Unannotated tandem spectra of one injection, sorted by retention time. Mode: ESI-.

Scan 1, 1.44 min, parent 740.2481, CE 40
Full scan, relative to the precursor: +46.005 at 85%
```
300.9827  999
236.0791  440
710.6478  312
116.0353  190
113.9729  171
74.0243  171
184.8196  170
```

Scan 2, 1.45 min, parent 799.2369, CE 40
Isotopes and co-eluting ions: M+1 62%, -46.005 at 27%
```
133.0132  999
300.9971  816
295.1066  385
115.0040  382
505.2326  225
348.4189  214
467.1035  208
275.0641  201
521.8481  183
```

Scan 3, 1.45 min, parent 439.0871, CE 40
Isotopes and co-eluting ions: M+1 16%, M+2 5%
```
96.9696  999
78.9579  301
96.9602  243
439.0850  58
```

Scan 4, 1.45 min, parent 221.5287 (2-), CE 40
```
59.0127  999
101.0233  743
71.0127  621
85.0284  463
83.0127  383
113.0233  346
161.0447  300
131.0340  216
87.0076  201
159.0291  194
89.0233  190
55.0178  181
73.0284  172
300.9841  168
129.0185  161
97.0284  123
99.0077  123
141.0182  116
103.0025  107
57.0337  89
72.9923  87
75.0080  80
92.9952  70
113.0020  61
203.0214  61
127.0038  61
117.0191  59
69.0339  56
```

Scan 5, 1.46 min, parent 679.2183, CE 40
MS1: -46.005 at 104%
```
301.0009  999
132.0419  315
89.0352  307
159.1220  189
206.8791  180
601.7027  174
637.4893  171
527.7755  160
436.4271  159
```

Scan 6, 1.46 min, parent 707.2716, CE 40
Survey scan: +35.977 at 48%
```
300.9834  999
203.1038  378
87.0840  97
672.1735  89
530.0590  79
```

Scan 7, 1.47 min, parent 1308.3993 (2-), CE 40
```
213.5261  999
300.9841  252
2403.7075  77
556.5433  55
1370.2848  54
762.3724  53
276.6822  53
489.7608  52
361.9105  49
```

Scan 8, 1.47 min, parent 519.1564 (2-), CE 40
```
519.1563  999
213.7729  981
300.9884  334
177.0418  294
213.7988  210
177.0783  192
89.0237  158
75.0081  157
101.0239  122
176.9798  121
129.0195  86
357.6591  83
113.0237  81
87.0081  79
718.1427  77
84.2337  75
212.2131  73
553.1861  73
221.0672  72
78.7477  68
154.8945  67
340.9120  66
87.8202  66
129.5648  63
125.5764  63
77.5529  60
```

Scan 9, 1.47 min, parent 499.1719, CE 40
```
157.0361  999
300.9901  333
97.0030  205
499.1703  188
341.1144  169
114.0306  165
89.0238  68
445.1939  63
105.9602  50
71.0130  49
51.0075  44
291.0745  43
93.1159  42
66.0544  42
420.2369  41
62.0684  40
```

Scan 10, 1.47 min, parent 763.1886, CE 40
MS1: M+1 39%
```
96.9685  999
78.9579  569
218.0289  363
96.9595  358
301.0027  80
656.3477  65
110.9659  59
334.2198  53
112.1161  52
475.0969  51
```

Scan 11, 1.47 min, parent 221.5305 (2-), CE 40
```
59.0127  999
101.0233  808
71.0127  665
85.0284  495
83.0128  405
113.0234  403
161.0448  394
55.0178  225
131.0341  223
159.0293  200
87.0076  199
73.0283  184
89.0233  183
129.0181  175
97.0285  167
99.0077  142
215.3653  126
218.0184  108
103.0036  104
72.9926  85
75.0083  84
117.0196  82
141.0202  82
127.0044  81
57.0339  75
215.3859  73
203.0584  68
215.3450  64
```

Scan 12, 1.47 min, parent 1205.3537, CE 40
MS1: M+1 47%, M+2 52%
```
300.9812  999
701.1949  607
709.7691  348
966.9548  212
230.0200  176
211.8100  173
```

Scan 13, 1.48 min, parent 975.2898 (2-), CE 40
```
301.0143  999
221.5447  802
221.5655  679
300.9588  676
709.7634  401
849.4283  376
1356.7332  367
302.7216  350
335.0052  342
284.6046  340
279.5152  336
1226.8201  329
281.0882  327
250.3366  301
150.7933  283
```

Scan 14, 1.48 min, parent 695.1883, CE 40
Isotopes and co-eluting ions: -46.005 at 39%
```
191.0552  999
300.9754  827
301.0176  309
306.3199  165
604.0518  151
```

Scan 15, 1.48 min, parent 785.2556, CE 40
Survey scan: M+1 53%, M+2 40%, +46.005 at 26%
```
218.0272  999
281.0880  669
113.0243  302
301.0035  219
726.8722  146
242.2145  135
212.2299  134
590.4173  133
231.1178  127
```

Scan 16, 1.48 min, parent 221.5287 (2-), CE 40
```
59.0127  999
101.0233  988
71.0127  710
85.0283  512
83.0127  477
161.0448  401
113.0234  382
300.9993  309
73.0283  256
87.0077  230
129.0186  216
131.0343  215
55.0177  200
159.0289  200
89.0232  191
97.0284  170
99.0078  163
103.0024  155
141.0201  109
75.0082  109
72.9925  102
117.0194  96
92.9954  90
203.0584  84
69.0340  83
113.0021  78
57.0337  74
62.6376  73
```

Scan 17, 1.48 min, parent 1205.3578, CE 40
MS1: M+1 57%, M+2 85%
```
301.0074  999
710.2705  387
701.1905  307
221.0721  224
173.8623  204
```

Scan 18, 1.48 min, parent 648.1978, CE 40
```
144.0292  999
300.9951  508
503.1713  239
126.0197  174
606.3197  84
334.3421  81
468.0068  76
```

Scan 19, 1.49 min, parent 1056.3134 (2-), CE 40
```
213.7681  999
213.7942  550
301.0096  246
300.9674  188
277.4164  103
497.8787  102
498.4633  98
183.6228  96
397.6987  95
179.9112  82
```

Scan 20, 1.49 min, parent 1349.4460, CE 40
```
300.9698  999
301.0134  935
711.9230  493
1313.4138  485
259.3095  258
412.3819  186
348.0798  178
248.2102  175
```

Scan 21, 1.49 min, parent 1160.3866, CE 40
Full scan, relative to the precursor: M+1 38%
```
300.9915  999
711.9562  224
1075.4681  137
301.0389  113
625.7924  112
300.8996  111
609.1025  104
300.9464  94
```

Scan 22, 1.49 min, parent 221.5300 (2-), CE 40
```
101.0233  999
59.0127  936
71.0127  683
85.0284  536
113.0233  429
83.0127  424
161.0449  278
89.0233  233
131.0343  202
159.0291  200
87.0077  198
55.0183  192
217.4168  187
129.0184  183
73.0283  171
97.0286  148
99.0080  132
103.0038  106
141.0202  103
92.9956  98
72.9926  95
57.0340  93
127.0040  84
95.0138  74
75.0081  73
69.0340  70
300.9933  69
203.0217  65
```

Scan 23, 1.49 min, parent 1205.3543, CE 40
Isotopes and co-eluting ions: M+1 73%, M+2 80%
```
300.9892  999
701.1915  301
709.7006  281
892.6266  134
525.9830  123
154.1441  122
186.8276  115
304.7428  115
386.7104  113
459.6686  110
```

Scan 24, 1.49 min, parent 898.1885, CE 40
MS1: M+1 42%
```
300.9868  999
786.7439  143
644.9710  125
185.8167  123
```

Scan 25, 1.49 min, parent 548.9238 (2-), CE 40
```
503.1623  999
89.0232  318
179.0555  259
221.0664  205
101.0234  157
113.0232  138
301.0021  100
161.0448  79
119.0355  78
87.0084  56
143.0354  40
```

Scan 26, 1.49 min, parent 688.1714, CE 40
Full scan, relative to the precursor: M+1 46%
```
300.9997  999
346.0588  149
365.8967  123
445.8118  116
454.0458  108
512.8893  106
266.2900  105
109.9295  95
```

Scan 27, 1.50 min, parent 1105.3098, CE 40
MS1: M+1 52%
```
301.0073  999
300.9445  301
96.9692  239
929.6207  211
712.3627  209
374.2780  200
491.4089  187
301.0667  163
```

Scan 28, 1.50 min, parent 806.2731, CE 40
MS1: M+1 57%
```
301.0080  999
300.9645  463
710.4326  417
705.0799  230
710.5505  215
209.1764  172
85.0784  158
```

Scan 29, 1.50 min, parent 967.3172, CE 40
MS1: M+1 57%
```
215.8717  999
215.8981  645
301.0082  308
300.9752  273
170.9426  156
```

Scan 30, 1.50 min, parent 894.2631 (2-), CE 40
```
300.9766  999
710.3473  450
301.0190  293
1524.2201  254
1124.2156  245
```

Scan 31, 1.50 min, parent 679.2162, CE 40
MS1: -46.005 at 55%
```
300.9970  999
89.0351  115
175.0477  93
132.0408  83
81.8770  80
204.1050  77
261.2784  67
163.8010  67
```

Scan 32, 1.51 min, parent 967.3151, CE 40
```
214.2204  999
301.0012  354
214.2458  322
300.7345  96
94.0055  91
```

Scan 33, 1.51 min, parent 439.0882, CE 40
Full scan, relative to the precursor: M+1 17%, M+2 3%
```
96.9695  999
96.9601  415
78.9579  315
439.0867  65
```

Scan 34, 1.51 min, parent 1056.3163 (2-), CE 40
```
301.0122  999
300.9686  904
709.9337  462
709.8089  324
171.1409  225
163.7157  223
```

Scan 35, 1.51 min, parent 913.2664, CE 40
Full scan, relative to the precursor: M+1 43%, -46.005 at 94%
```
300.9819  999
217.1376  261
557.7313  258
301.0373  239
174.9604  205
214.9760  194
294.0344  189
```

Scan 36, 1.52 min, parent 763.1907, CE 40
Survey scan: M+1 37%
```
96.9693  999
96.9598  885
78.9578  633
300.9995  273
710.6371  101
214.8998  64
286.7928  52
568.3585  47
274.3198  45
351.2604  43
```

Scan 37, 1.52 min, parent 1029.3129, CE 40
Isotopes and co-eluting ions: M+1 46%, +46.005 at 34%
```
300.9938  999
525.1411  822
709.9600  241
153.0178  213
243.0529  200
698.4387  125
165.0187  102
```

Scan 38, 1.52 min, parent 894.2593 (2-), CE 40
```
300.9846  999
714.3907  193
714.2470  168
570.1384  108
144.1759  99
1679.8082  92
406.8982  92
963.8036  89
335.8656  89
843.7675  87
291.3088  82
172.8719  81
393.4122  79
123.6228  70
```

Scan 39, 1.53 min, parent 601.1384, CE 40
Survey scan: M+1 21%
```
96.9695  999
96.9600  497
78.9579  395
301.0024  98
601.1390  90
```

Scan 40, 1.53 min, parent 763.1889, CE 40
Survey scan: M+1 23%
```
96.9695  999
96.9600  878
300.9936  611
78.9579  602
711.1289  189
127.0379  80
578.7098  79
237.8694  63
61.9674  57
```

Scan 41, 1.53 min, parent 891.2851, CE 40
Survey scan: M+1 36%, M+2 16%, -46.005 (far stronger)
```
300.9828  999
712.0634  237
314.0687  210
854.8546  186
212.2103  167
```

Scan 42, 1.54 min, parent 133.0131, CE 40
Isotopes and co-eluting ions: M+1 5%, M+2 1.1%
```
62.4795  999
61.1635  757
62.4828  653
93.2973  549
84.9324  482
```

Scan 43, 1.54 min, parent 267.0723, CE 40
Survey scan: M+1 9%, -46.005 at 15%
```
267.0721  999
113.0232  259
71.0126  155
85.0283  153
59.0126  147
89.0233  69
87.0075  69
75.0076  64
99.0075  55
249.0614  31
95.0125  25
57.0335  23
72.9920  22
129.0196  18
117.0194  17
207.0531  16
175.0262  15
115.0038  15
103.0034  15
101.0240  13
151.0261  11
```

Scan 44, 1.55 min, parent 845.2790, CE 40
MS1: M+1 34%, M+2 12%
```
300.9753  999
503.1690  536
301.0161  341
710.7679  280
710.6458  279
614.7363  205
709.8895  198
645.4159  185
115.8484  148
196.1995  147
60.0514  142
93.0264  135
```

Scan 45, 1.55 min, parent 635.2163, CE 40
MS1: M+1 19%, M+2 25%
```
131.0450  999
113.0358  376
301.0127  221
114.0197  188
503.1682  176
300.9703  170
163.0221  123
540.6870  117
56.9673  116
210.9737  115
211.0832  112
125.1557  106
```

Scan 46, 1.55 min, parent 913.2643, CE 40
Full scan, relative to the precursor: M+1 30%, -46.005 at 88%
```
300.9846  999
710.1512  332
114.0578  175
91.0467  153
93.8751  129
```

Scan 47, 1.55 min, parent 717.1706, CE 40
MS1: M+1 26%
```
300.9810  999
87.0076  630
213.0023  523
711.4355  322
301.0220  161
127.0007  131
122.0450  119
338.8522  111
212.9562  105
239.9685  103
88.9391  98
55.9198  90
```

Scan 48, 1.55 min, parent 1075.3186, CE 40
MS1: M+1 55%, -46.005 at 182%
```
300.9637  999
301.0251  927
891.2162  353
848.7886  346
711.6201  333
125.9388  302
392.0175  299
182.1245  292
223.1786  270
```

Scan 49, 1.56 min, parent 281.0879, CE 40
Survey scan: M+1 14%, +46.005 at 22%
```
281.0880  999
113.0233  556
85.0283  329
71.0127  259
87.0077  116
59.0132  99
205.0712  72
57.0334  47
249.0629  39
95.0124  39
103.0036  33
129.0198  32
```

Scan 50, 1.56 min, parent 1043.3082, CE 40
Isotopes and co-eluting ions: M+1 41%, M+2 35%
```
300.9949  999
709.7638  222
605.0135  147
849.3478  137
369.7320  137
```

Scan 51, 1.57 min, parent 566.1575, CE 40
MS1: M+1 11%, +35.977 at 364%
```
61.9872  999
301.0012  195
```

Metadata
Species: Triticum aestivum
Acquired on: Thermo Q Exactive HF-X Orbitrap
Study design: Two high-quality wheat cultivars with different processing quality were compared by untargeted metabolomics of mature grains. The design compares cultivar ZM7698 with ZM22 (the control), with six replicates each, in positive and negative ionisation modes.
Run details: extract: 80% methanol; method: negative polarity, C18; strain: Zhengmai 7698; material: grain; sample source: wheat grains
Study: Comparative untargeted metabolomics analysis the wheat grains in cultivars zhengmai 7698 and zhoumai 22
Accession: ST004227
